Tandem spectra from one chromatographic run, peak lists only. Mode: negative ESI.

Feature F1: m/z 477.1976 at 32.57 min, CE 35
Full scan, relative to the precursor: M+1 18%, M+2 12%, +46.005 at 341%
m/z 148.8881 15, 160.8588 14, 191.1543 14, 233.1088 27, 235.1273 13, 257.0186 12, 293.1797 66, 315.0065 8, 345.1593 49, 347.0666 8, 367.1792 100, 387.1636 10, 431.3335 9, 459.2928 51.

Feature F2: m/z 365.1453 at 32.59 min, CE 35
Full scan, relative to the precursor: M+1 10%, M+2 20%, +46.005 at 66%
m/z 113.0395 2, 124.9984 4, 130.9693 1, 143.0010 2, 148.9178 3, 158.9121 2, 161.0818 17, 189.0875 11, 191.0208 3, 202.1079 2, 203.1612 3, 233.0981 100, 293.0556 10, 347.1643 3.

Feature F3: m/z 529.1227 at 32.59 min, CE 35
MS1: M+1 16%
m/z 176.0438 12, 191.0477 24, 367.4374 17, 379.2734 16, 424.7475 11, 429.4802 10, 433.1235 12, 439.2219 31, 467.1606 30, 483.1384 77, 484.3410 23, 485.2327 96, 498.8912 15, 511.2400 100.

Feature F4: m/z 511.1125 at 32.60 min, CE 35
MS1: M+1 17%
m/z 283.2274 12, 293.0669 10, 349.3068 31, 355.1508 17, 421.4431 17, 423.4005 11, 450.1770 9, 451.2195 18, 453.2122 34, 465.2293 65, 467.0838 26, 475.2006 26, 481.2275 16, 493.2646 100.

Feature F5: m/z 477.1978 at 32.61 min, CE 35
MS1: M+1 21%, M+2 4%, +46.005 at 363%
m/z 191.1050 12, 225.0185 11, 233.0277 25, 235.0037 9, 257.0872 13, 293.1387 98, 327.2549 14, 345.1282 53, 356.9616 11, 367.2375 100, 387.1920 9, 441.2059 11, 447.3816 8, 459.2242 52.

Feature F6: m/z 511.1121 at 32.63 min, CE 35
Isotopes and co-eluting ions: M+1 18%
m/z 289.2890 11, 349.0035 38, 355.1826 12, 371.1417 12, 403.0490 11, 405.4449 26, 421.2495 11, 435.3080 19, 451.0045 17, 453.1429 23, 465.3409 22, 467.3117 18, 481.2057 28, 493.3284 100.

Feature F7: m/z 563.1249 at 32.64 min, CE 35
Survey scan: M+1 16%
m/z 517.2496 1, 519.1481 100, 545.0964 1.

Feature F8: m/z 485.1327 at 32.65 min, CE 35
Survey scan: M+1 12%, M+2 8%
m/z 156.9472 2, 159.1630 2, 174.9095 2, 251.0666 4, 293.1153 4, 343.3194 1, 353.0329 2, 362.9480 6, 422.1609 6, 423.2304 100, 424.2859 1, 425.2096 3, 449.2270 2, 467.2020 72.

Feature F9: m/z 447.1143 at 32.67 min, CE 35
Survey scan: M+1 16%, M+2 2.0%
m/z 151.0261 20, 152.0438 54, 152.9567 9, 160.9812 17, 162.9808 62, 177.0193 23, 178.9901 32, 207.0540 30, 271.1275 60, 297.1725 19, 315.1143 100, 401.2574 11, 403.2728 24, 429.2414 17.

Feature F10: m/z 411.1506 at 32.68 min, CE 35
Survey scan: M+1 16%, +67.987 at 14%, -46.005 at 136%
m/z 181.1620 21, 257.0443 74, 259.1056 34, 275.2586 85, 277.1466 24, 278.3254 15, 279.1781 56, 281.1463 16, 310.0786 17, 311.0584 100, 350.9582 20, 365.1680 79, 369.2050 37, 393.1060 70.

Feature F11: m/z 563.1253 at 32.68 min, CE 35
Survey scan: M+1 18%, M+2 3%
m/z 517.2545 1, 519.1273 100.

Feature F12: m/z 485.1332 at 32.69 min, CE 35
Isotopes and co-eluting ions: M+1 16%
m/z 157.1102 1, 174.8979 2, 233.0378 1, 251.1358 3, 267.1330 2, 363.2206 5, 365.1441 1, 399.3814 1, 422.3451 13, 423.2455 100, 424.1646 4, 425.2094 2, 449.1429 1, 467.2787 54.

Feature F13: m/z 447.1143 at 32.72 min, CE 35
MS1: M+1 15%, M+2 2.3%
m/z 151.0162 21, 152.0054 56, 153.0799 14, 160.8998 24, 163.0230 44, 177.0801 27, 179.0473 31, 207.0316 24, 271.1704 54, 297.0397 23, 313.1577 18, 315.1871 100, 403.2644 21, 429.1167 21.

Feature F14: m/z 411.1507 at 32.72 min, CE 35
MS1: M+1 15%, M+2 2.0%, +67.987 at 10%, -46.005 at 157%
m/z 161.0707 11, 257.0955 30, 258.0067 7, 275.2012 47, 276.1050 17, 277.0726 25, 278.0900 18, 279.0533 40, 293.0942 15, 310.1882 13, 311.1014 34, 365.2607 100, 392.3614 16, 393.1967 22.

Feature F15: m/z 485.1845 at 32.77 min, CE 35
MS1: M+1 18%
m/z 159.0926 1, 363.2144 2, 423.3077 100, 424.2509 2, 467.2741 21.

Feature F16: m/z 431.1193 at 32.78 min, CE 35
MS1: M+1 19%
m/z 137.0674 1, 164.1045 5, 178.9429 7, 182.0620 3, 196.9836 43, 227.0666 100, 269.1027 3, 279.0491 2, 297.0663 2, 351.2281 2, 389.1639 2, 401.1302 35, 413.0111 2.

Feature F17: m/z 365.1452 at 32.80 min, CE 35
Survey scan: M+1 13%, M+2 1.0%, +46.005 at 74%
m/z 113.9349 2, 125.0574 3, 130.8339 3, 150.0388 2, 161.0322 15, 161.9846 9, 189.1546 9, 190.1711 10, 233.1420 50, 234.0455 100, 246.2167 2, 294.1022 4, 306.2778 2, 348.2655 3.

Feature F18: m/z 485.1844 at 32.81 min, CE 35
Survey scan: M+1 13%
m/z 157.0079 1, 251.2039 1, 363.1965 1, 422.2733 3, 423.2303 100, 424.2254 2, 467.1564 22.

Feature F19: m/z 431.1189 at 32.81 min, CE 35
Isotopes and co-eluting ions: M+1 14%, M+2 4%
m/z 137.1024 2, 164.0484 7, 169.1475 1, 179.0699 8, 182.0639 2, 197.0153 41, 227.1120 100, 233.1835 2, 269.0010 2, 279.1356 2, 341.1098 2, 347.1323 1, 401.1822 33, 413.0654 1.

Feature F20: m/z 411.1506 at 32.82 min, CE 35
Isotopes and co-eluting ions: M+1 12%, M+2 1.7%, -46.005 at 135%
m/z 161.1301 11, 244.0818 12, 277.1381 10, 278.3464 21, 279.3276 36, 293.2598 9, 304.8976 13, 312.0830 19, 339.1777 11, 356.1844 10, 366.2547 100, 375.2835 24, 376.0894 16, 394.3152 60.

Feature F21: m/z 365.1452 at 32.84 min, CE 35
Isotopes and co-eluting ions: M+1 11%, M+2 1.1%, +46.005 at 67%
m/z 125.0122 5, 126.0762 3, 143.8404 2, 159.1739 2, 160.9006 16, 162.0125 8, 189.1328 10, 190.1270 5, 233.0906 60, 234.1562 100, 293.1945 2, 294.1871 8, 347.1524 3, 348.2931 2.

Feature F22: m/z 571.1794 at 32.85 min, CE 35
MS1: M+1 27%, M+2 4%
m/z 161.0638 7, 205.0672 100, 274.8676 9, 361.2284 8, 379.1580 8, 395.4174 12, 409.2165 73, 449.1411 9, 463.1999 8, 480.2796 9, 509.0641 10, 523.3575 22, 527.3825 9, 553.1838 26.

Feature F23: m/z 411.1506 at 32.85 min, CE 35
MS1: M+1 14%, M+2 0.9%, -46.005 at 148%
m/z 143.0699 10, 149.0528 9, 160.9708 14, 258.1755 17, 275.3231 20, 276.9793 11, 279.2711 46, 280.2322 30, 297.1525 9, 330.2508 8, 366.0781 100, 374.8872 9, 376.1393 10, 378.1019 22.

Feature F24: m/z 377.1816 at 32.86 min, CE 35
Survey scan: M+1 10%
m/z 122.9114 5, 141.0704 8, 152.9603 10, 179.0540 5, 197.0426 18, 215.0515 100, 243.9368 2, 293.2331 2, 303.1509 4, 317.1449 3, 331.2013 2, 333.3390 3, 347.0766 3, 359.1869 12.

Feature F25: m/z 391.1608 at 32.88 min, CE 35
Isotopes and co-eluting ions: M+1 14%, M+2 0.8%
m/z 160.8687 8, 165.9471 3, 183.1660 4, 192.0117 3, 243.0678 3, 308.1400 89, 332.1560 5, 344.1215 5, 345.3579 15, 346.2260 100, 347.6512 12, 348.2809 5, 362.1964 4, 373.9153 7.

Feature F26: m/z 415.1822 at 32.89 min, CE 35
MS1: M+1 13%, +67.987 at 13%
m/z 145.0876 6, 189.1203 91, 201.9016 6, 235.0085 80, 249.2379 6, 253.2421 100, 293.0070 11, 294.2267 21, 297.0060 7, 325.3741 6, 331.1395 17, 337.2032 5, 369.4236 11, 372.8335 5.

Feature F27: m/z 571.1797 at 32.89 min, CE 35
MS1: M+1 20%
m/z 204.9680 100, 275.1210 12, 361.1535 13, 395.2814 13, 409.2404 47, 437.3132 19, 455.0366 12, 480.7354 12, 481.3433 11, 508.3577 11, 522.6130 13, 525.1425 29, 527.3109 27, 553.3132 28.

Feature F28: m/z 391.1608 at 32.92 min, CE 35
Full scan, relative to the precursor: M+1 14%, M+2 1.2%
m/z 161.0551 12, 161.9858 3, 165.1828 3, 199.1578 2, 211.0809 5, 211.8982 3, 236.1038 2, 274.0536 3, 290.1874 5, 308.1276 64, 320.1857 3, 344.9294 3, 346.2093 100, 362.2401 6.

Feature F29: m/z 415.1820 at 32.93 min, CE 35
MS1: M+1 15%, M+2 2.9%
m/z 119.0408 4, 145.1781 5, 189.0302 79, 207.1499 7, 209.0546 3, 219.8294 3, 235.0477 80, 253.1688 100, 281.3057 4, 351.1362 8, 369.0384 4, 371.0905 13, 372.1539 4, 397.2696 18.

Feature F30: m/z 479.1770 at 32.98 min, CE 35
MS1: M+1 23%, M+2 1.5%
m/z 175.0511 9, 192.9733 100, 234.9744 30, 305.1796 37, 337.1445 61, 349.1391 20, 355.1404 9, 363.1373 10, 391.3276 9, 408.4253 19, 409.2004 90, 417.2672 11, 435.2587 17, 461.2225 41.

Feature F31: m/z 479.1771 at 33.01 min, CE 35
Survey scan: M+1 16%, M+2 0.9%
m/z 149.0338 11, 175.0150 12, 192.9929 100, 235.0675 35, 305.1588 34, 337.1296 56, 347.2196 9, 349.0255 16, 355.0999 10, 391.2749 10, 408.2883 14, 409.1854 80, 435.2147 19, 461.2118 32.

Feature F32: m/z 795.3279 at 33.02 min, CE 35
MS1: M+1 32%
m/z 359.0386 52, 473.0997 33, 479.4210 36, 501.1515 29, 550.7446 30, 577.2020 32, 641.8348 28, 708.7634 100, 735.2322 43, 749.3728 89, 751.3173 50, 765.1931 30, 771.5078 33, 777.2106 52.

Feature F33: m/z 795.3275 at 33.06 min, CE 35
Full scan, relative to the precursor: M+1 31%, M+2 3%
m/z 309.1401 25, 359.1862 90, 435.2048 83, 451.3898 29, 550.8776 52, 569.1109 79, 573.4262 79, 601.2515 33, 609.4418 98, 615.2104 24, 697.0190 22, 751.3721 72, 777.2504 100, 777.8560 43.

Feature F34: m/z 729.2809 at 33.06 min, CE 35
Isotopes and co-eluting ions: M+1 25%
m/z 205.1014 11, 359.2308 100, 393.2385 5, 455.5165 6, 479.2930 5, 531.3685 11, 552.3503 5, 567.1226 6, 641.2589 8, 669.2720 10, 682.9677 6, 685.2477 25, 687.3058 11, 711.1532 10.

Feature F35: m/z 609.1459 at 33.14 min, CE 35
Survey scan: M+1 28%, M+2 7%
m/z 241.1489 6, 283.1005 7, 284.0687 100, 285.1547 76, 297.0947 7, 299.1479 77, 309.1191 9, 327.0911 37, 339.1783 13, 351.1486 8, 357.1432 15, 483.2910 7, 565.3298 8, 591.1852 10.

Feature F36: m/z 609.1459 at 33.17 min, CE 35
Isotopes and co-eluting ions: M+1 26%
m/z 240.0649 6, 256.2419 6, 283.2770 15, 284.0421 100, 285.1197 87, 299.0951 77, 309.1354 11, 327.1544 33, 339.1694 11, 351.0983 6, 357.1462 19, 483.1746 7, 565.2347 9, 591.2291 11.

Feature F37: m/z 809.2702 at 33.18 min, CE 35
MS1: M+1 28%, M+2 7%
m/z 260.2678 14, 359.2913 58, 407.4400 25, 449.2078 100, 545.0809 13, 589.2466 10, 681.2336 15, 721.2168 12, 731.7905 18, 735.1699 20, 741.3227 12, 749.1273 16, 765.3583 51, 791.1750 20.

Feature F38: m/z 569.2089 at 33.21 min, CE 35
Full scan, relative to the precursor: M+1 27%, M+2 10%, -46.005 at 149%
m/z 359.1235 15, 361.1064 10, 371.0999 12, 407.1387 6, 447.2738 6, 449.2098 11, 453.1589 6, 469.5687 6, 481.3332 16, 482.9843 9, 521.4346 12, 523.1019 100, 525.2115 41, 551.2751 21.

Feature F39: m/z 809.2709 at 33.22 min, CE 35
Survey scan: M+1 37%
m/z 338.1462 11, 341.1531 17, 359.3399 58, 449.1517 100, 459.1636 30, 513.2302 13, 543.2114 26, 721.2180 29, 731.4437 13, 763.2990 15, 765.3246 37, 773.1207 26, 778.8019 13, 791.0375 83.

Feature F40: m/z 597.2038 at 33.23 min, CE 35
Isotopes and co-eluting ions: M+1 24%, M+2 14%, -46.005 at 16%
m/z 479.3503 1, 507.1931 1, 551.2333 8, 553.2405 100, 579.0491 1.

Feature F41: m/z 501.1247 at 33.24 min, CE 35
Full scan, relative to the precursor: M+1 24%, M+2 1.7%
m/z 162.9801 100, 174.9752 3, 325.0504 10, 337.1789 23, 355.1753 1, 425.2600 1, 439.2585 3, 454.4856 1, 455.3193 1, 457.2054 2, 469.2442 2, 483.0923 13.

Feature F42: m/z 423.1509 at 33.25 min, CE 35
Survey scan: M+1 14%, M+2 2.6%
m/z 130.9703 7, 156.9754 11, 173.0976 24, 175.0198 29, 190.9877 10, 215.0068 6, 291.2253 13, 293.2410 23, 305.2699 11, 335.0338 18, 361.0439 9, 363.2293 63, 379.2341 21, 405.2369 100.

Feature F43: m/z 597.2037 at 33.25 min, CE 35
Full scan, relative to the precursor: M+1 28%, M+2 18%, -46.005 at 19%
m/z 463.2025 2, 551.2670 12, 553.3388 100.

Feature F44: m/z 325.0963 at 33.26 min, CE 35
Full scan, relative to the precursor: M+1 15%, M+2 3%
m/z 101.0023 40, 112.9564 40, 118.9805 7, 143.0237 9, 145.0271 36, 159.0984 12, 160.9724 80, 163.0585 13, 233.1631 100, 238.9354 8, 279.1274 5, 280.2220 18, 281.3189 23, 307.0842 93.

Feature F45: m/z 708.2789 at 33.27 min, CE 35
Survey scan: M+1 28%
m/z 197.2344 5, 238.9526 2, 347.2773 2, 359.0776 100, 360.1964 70, 362.2895 2, 411.4385 2, 456.1429 2, 527.0605 2, 591.4034 3, 619.2635 2, 662.0884 4, 664.2086 10, 690.4758 2.

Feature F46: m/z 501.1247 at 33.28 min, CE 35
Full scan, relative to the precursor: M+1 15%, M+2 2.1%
m/z 162.9892 100, 174.9814 3, 325.1099 11, 337.2021 18, 425.2688 1, 439.2108 6, 441.3934 1, 453.2604 2, 455.1988 1, 457.2496 4, 483.1859 14.

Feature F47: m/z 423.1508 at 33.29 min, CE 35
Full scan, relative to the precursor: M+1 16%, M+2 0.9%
m/z 157.0274 13, 173.1215 34, 174.9651 43, 191.0109 10, 214.9787 15, 291.2004 39, 293.2054 14, 305.1671 15, 325.1200 10, 335.1290 17, 361.2203 19, 363.2494 73, 379.2135 11, 405.2378 100.

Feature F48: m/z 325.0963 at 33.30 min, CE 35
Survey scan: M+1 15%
m/z 100.9228 45, 113.0463 26, 119.0495 9, 143.1874 9, 145.0854 24, 159.0424 17, 161.0643 80, 163.0276 12, 233.1205 100, 237.1858 7, 239.2487 6, 280.1817 12, 281.3202 15, 307.1750 92.

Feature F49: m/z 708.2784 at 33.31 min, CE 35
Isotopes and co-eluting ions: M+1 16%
m/z 196.9548 3, 198.0110 3, 256.0635 1, 286.1761 2, 346.8974 2, 348.0204 3, 359.1584 100, 360.1693 65, 531.3520 1, 662.0299 4, 664.3784 2, 671.2153 2, 685.6630 2, 690.2073 4.

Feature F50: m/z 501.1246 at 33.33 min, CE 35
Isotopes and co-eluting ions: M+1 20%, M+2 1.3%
m/z 162.9673 100, 163.9775 72, 174.9974 4, 217.1548 1, 325.2074 4, 326.1436 9, 337.0627 12, 338.1707 21, 440.2229 7, 458.1968 10, 466.3785 1, 472.4008 2, 484.2452 18, 493.0827 2.

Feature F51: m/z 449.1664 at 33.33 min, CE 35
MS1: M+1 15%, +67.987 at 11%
m/z 184.1117 2, 198.9868 36, 233.0410 2, 269.2001 4, 287.1304 76, 309.1394 2, 361.1863 100, 385.2960 3, 387.4362 2, 389.2632 4, 403.1207 17, 405.2423 6, 415.1151 2, 431.1243 2.

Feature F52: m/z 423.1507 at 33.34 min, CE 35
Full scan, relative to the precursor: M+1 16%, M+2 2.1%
m/z 130.9689 8, 157.0669 16, 173.0986 22, 174.9052 43, 191.0861 7, 193.1072 9, 215.1024 9, 291.1881 9, 335.1973 10, 361.1628 10, 363.1529 55, 364.1766 11, 405.1879 100, 406.2894 16.

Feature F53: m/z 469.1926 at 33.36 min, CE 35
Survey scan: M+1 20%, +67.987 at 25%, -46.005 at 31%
m/z 160.9943 16, 174.9997 21, 189.1079 13, 279.1673 7, 293.1006 70, 297.3239 7, 337.1763 58, 351.2198 12, 381.4136 7, 409.1501 51, 423.2953 57, 425.1756 6, 433.2102 11, 451.1022 100.

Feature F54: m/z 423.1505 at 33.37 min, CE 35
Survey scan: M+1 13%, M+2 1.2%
m/z 157.0044 22, 173.0663 35, 174.9112 44, 190.9906 11, 193.0881 8, 214.9531 9, 291.1809 12, 305.1633 16, 335.1567 8, 361.2296 11, 363.1076 67, 364.1631 9, 405.1647 100, 406.2421 18.

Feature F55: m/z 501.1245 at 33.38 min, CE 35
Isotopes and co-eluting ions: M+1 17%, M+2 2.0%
m/z 162.9927 100, 164.0117 74, 174.9420 4, 176.0887 2, 325.0577 7, 326.1738 10, 337.1320 16, 338.1433 20, 340.2571 2, 440.1395 6, 456.1263 2, 458.3314 4, 465.8669 4, 484.1272 28.

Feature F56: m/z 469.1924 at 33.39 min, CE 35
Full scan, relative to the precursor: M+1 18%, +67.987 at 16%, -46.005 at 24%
m/z 156.9585 22, 160.9289 13, 174.9684 35, 293.1519 100, 297.2205 20, 337.2231 84, 351.2788 13, 381.2030 10, 389.2550 19, 409.2156 84, 423.3439 77, 425.1577 9, 433.3594 30, 451.3596 93.

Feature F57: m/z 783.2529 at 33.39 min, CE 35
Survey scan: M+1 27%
m/z 359.0295 100, 421.4833 4, 423.1658 41, 497.3712 4, 588.8797 4, 620.3516 4, 660.8211 9, 693.5444 5, 695.3511 4, 697.2360 5, 735.0026 8, 736.9632 4, 752.0163 5, 765.2438 13.

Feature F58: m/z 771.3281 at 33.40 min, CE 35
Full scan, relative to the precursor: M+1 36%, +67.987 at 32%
m/z 359.1014 100, 411.2975 70, 423.2491 46, 445.2359 28, 468.0663 16, 605.2352 21, 609.0770 20, 631.4800 18, 641.3443 21, 649.4802 26, 651.2754 22, 711.3352 49, 727.3101 27, 753.2011 36.

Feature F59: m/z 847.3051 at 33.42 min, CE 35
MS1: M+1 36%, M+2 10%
m/z 423.3588 100, 461.1954 8, 485.3536 11, 487.2618 8, 524.9733 8, 607.1981 5, 609.0105 10, 684.2079 9, 685.3378 14, 705.7040 7, 719.2274 5, 749.3589 6, 762.0027 13, 814.9542 7.

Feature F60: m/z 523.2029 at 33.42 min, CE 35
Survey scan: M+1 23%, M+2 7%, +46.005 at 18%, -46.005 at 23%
m/z 257.2441 4, 285.2004 16, 329.1707 13, 342.9990 8, 347.1779 8, 359.1384 11, 361.0671 7, 461.0791 5, 463.3046 5, 477.0981 100, 478.0588 5, 479.1649 21, 487.2696 5, 505.1935 39.

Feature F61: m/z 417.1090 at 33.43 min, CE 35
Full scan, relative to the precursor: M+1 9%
m/z 118.9917 9, 137.9970 9, 145.1476 22, 191.1203 10, 213.2014 61, 257.2735 10, 267.2778 10, 275.1868 10, 285.1885 100, 293.2092 17, 355.3052 8, 357.1556 5, 373.0384 7, 399.2515 5.

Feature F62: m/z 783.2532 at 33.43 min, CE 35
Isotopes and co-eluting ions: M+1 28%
m/z 359.2280 100, 415.3179 6, 423.3162 67, 432.8209 6, 435.0893 19, 457.0176 8, 575.1099 9, 606.6303 7, 607.3722 20, 651.6671 7, 660.9338 13, 661.5833 7, 739.1760 12, 764.6780 22.

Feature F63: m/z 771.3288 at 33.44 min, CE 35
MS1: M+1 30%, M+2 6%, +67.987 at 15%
m/z 359.1245 74, 411.4517 20, 416.8872 14, 423.1538 100, 445.4850 20, 547.2155 14, 595.3864 26, 609.1812 12, 619.3855 12, 669.6784 14, 711.0848 27, 727.3121 25, 749.1694 13, 753.2371 27.

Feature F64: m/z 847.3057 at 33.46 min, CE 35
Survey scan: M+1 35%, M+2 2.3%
m/z 423.3057 100, 429.2830 8, 477.3184 3, 479.3524 2, 489.2698 5, 491.3923 3, 522.7482 3, 547.3594 3, 631.3257 3, 644.1641 5, 752.2216 2, 803.3168 6, 811.2599 5, 829.6469 3.

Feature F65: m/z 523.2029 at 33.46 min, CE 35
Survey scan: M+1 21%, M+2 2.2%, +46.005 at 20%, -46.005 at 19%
m/z 284.9545 18, 329.0829 12, 337.2841 5, 343.1680 10, 347.2878 12, 359.1350 8, 361.2238 8, 405.4980 6, 463.0867 6, 477.1000 100, 477.9531 6, 479.1142 12, 487.2050 10, 505.2240 33.

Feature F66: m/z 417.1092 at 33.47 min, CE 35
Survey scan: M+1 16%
m/z 119.0581 4, 123.0841 7, 144.9636 11, 153.1124 4, 190.2451 6, 195.0417 4, 213.1689 68, 257.1764 15, 275.1349 9, 285.1838 100, 293.1561 8, 355.2745 4, 371.2660 16, 399.1740 12.

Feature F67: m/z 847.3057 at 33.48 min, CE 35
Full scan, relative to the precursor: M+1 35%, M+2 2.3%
m/z 317.7895 10, 386.1429 8, 417.3275 7, 423.1241 82, 424.3920 100, 452.1661 7, 458.2499 6, 600.1336 6, 614.8367 11, 718.5369 8, 728.3051 13, 764.2220 10, 804.3536 7, 830.0964 12.

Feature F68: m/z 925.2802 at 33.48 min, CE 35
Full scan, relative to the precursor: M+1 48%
m/z 383.2252 21, 415.3190 61, 423.1962 100, 452.2479 36, 479.1013 97, 501.3222 67, 509.1118 28, 545.1725 18, 681.4382 30, 758.8882 29, 843.7369 22, 865.5635 74, 889.2925 19, 906.9634 56.

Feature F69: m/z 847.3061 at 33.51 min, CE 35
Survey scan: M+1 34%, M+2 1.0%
m/z 423.1262 89, 424.2264 100, 530.1268 4, 554.1956 4, 569.4877 4, 636.4243 13, 639.5021 4, 668.5934 5, 741.1703 8, 800.0209 3, 821.1375 5, 830.5484 6.

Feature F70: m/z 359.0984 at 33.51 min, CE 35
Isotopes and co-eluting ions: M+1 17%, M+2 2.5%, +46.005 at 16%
m/z 123.0341 3, 179.0859 2, 182.0966 7, 197.0847 100, 239.1363 2, 243.2139 1, 279.2188 1, 285.1865 1, 287.0591 5, 313.1082 2, 315.0085 2, 327.2669 49, 341.1801 2.

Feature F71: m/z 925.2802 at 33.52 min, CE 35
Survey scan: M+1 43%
m/z 325.1312 27, 423.2738 100, 479.2260 54, 501.2527 40, 563.2735 54, 611.0500 23, 619.2730 22, 637.3542 29, 641.3659 33, 677.0201 21, 718.9171 19, 763.1226 28, 807.7584 20, 901.6500 31.

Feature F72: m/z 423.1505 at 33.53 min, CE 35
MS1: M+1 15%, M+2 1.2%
m/z 157.0799 13, 173.0311 19, 174.1904 14, 175.0877 21, 175.9577 10, 215.1355 7, 216.0099 7, 362.2087 11, 363.1795 11, 364.2016 57, 365.1023 23, 388.2548 9, 406.1439 100, 407.1483 55.

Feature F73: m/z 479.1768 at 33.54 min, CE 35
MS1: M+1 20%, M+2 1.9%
m/z 149.0154 8, 160.9533 6, 173.0665 9, 175.0166 18, 191.1076 7, 193.0663 100, 233.1572 5, 235.0485 41, 337.0824 44, 347.2130 14, 355.0618 7, 363.1366 38, 419.1946 13, 461.2899 24.

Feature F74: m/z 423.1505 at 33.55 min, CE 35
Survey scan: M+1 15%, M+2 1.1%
m/z 130.9519 9, 156.9423 12, 173.0425 17, 173.9774 18, 175.0381 36, 175.9321 18, 215.2514 7, 306.2363 8, 363.2453 11, 364.2444 52, 365.2282 25, 388.2704 12, 406.1294 100, 407.2356 39.

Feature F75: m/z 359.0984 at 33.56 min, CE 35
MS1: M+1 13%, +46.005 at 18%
m/z 123.0191 4, 129.0466 1, 161.1603 2, 179.1230 5, 182.1808 3, 197.0645 100, 279.2548 2, 287.1531 5, 296.8121 1, 315.1409 1, 327.1740 51, 331.1792 2, 341.1507 2.

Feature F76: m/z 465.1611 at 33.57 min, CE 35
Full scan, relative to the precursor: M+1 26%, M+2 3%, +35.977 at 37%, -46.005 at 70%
m/z 191.0029 7, 206.9705 7, 220.8243 9, 282.9800 7, 285.0642 11, 303.1693 36, 315.2794 9, 329.1624 9, 333.1941 12, 351.2433 10, 419.2535 100, 421.3706 7, 429.1268 20, 447.0570 61.

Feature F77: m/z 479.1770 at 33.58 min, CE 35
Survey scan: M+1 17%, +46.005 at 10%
m/z 148.9462 11, 161.0708 8, 173.0078 6, 175.0506 13, 191.0497 6, 193.0196 100, 232.9806 5, 235.0874 36, 293.1640 10, 337.1726 52, 347.2415 39, 363.1620 53, 419.2731 7, 461.2039 24.

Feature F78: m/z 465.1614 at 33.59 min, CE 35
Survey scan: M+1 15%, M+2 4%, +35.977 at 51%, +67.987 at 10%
m/z 247.2942 10, 283.1518 18, 285.1229 24, 299.1026 10, 303.2917 39, 333.3357 12, 377.1137 26, 401.0871 16, 402.8912 21, 419.1093 100, 421.4957 27, 429.0715 27, 431.0393 16, 447.1948 54.

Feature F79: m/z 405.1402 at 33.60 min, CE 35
m/z 160.9943 11, 207.9407 14, 220.9613 27, 225.2325 22, 241.0013 100, 242.9126 9, 325.0815 9, 343.1821 10, 345.1254 96, 347.1821 12, 359.2030 12, 361.1376 13, 363.0122 18, 387.3969 18.

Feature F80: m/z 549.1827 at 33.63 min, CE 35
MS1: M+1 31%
m/z 164.0511 4, 179.1453 12, 341.1998 87, 423.1841 2, 463.1711 46, 502.1600 4, 502.9948 19, 505.1238 100, 531.1550 5.

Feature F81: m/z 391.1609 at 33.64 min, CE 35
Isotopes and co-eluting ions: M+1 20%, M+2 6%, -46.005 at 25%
m/z 129.1241 4, 145.0916 7, 175.8933 3, 259.1327 8, 316.0703 7, 322.9033 5, 328.9494 8, 331.1176 10, 343.2178 5, 345.1265 27, 347.3250 9, 361.0258 3, 373.1731 100, 376.1902 8.

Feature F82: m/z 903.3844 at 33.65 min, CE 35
m/z 423.1701 22, 477.3569 17, 479.2505 100, 580.3937 16, 703.8887 50, 704.8545 14, 792.3887 27, 796.4106 14, 825.4090 14, 834.4693 16, 859.0539 16, 869.4261 16, 871.8666 98, 880.8998 39.

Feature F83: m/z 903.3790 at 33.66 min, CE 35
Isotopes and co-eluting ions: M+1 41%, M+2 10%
m/z 462.0603 52, 477.5630 26, 479.0980 48, 505.1462 42, 564.4597 30, 704.1241 54, 765.8935 30, 792.2627 46, 797.4442 26, 813.7277 30, 839.1030 39, 859.3705 100, 872.0168 42, 885.1011 62.

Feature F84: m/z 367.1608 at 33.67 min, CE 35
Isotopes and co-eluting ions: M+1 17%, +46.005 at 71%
m/z 125.1235 1, 158.9942 1, 160.9717 13, 233.0647 2, 235.1267 100, 293.1180 2, 349.0292 1.

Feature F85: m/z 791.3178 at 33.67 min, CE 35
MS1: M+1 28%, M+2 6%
m/z 349.1195 15, 350.1666 13, 351.1352 7, 366.9092 9, 376.8958 11, 423.3568 100, 439.1060 18, 440.1923 43, 441.0917 28, 659.2383 8, 685.0688 16, 720.9275 11, 761.6579 8, 773.4717 19.

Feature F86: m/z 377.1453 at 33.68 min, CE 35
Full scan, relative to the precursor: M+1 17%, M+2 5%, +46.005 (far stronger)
m/z 123.0203 5, 141.0698 25, 153.0339 6, 171.1445 4, 179.0565 4, 197.2155 8, 215.1462 100, 317.2844 1, 359.1804 6.

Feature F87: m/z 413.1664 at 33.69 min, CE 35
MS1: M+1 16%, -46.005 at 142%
m/z 136.9906 31, 145.0897 8, 158.9921 9, 233.2393 9, 265.2423 6, 293.2615 10, 295.1614 5, 323.0936 11, 367.2837 100, 369.0814 6, 377.0901 7, 379.3189 7, 394.2760 6, 395.0458 22.

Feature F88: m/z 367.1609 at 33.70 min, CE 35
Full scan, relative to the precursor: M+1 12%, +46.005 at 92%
m/z 112.9334 2, 125.0072 1, 142.9861 1, 159.0688 2, 161.0003 12, 233.0365 2, 235.0869 100, 293.0486 1.

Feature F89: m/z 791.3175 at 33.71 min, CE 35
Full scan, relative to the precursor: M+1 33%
m/z 312.8973 11, 349.0338 22, 350.0544 20, 423.2272 100, 439.2108 22, 440.2169 53, 441.0480 18, 615.5721 9, 711.3543 15, 745.0657 35, 747.1452 23, 759.0670 9, 769.2153 29, 773.2894 20.

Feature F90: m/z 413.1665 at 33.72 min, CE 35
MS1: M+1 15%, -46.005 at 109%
m/z 137.0766 18, 145.1323 3, 225.0935 8, 249.1505 6, 251.1261 6, 273.1589 6, 317.2646 3, 323.2263 4, 324.6612 2, 347.2236 3, 367.1996 100, 368.6737 3, 369.3277 14, 394.8783 2.

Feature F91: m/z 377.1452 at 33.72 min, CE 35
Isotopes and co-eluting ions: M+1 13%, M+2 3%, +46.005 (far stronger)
m/z 123.1161 5, 141.0035 17, 153.0906 7, 171.1259 4, 178.9915 5, 197.1192 7, 215.1597 100, 359.2715 7.

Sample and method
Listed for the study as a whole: Petroselinum crispum, blank sample
Acquired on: LTQ-FT (Thermo Fisher Scientific)
This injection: organism: Petroselinum crispum; cultivar: Paramount; treatment: greenhouse grown, 15N labeled
Project: LC-MS analysis of parsley
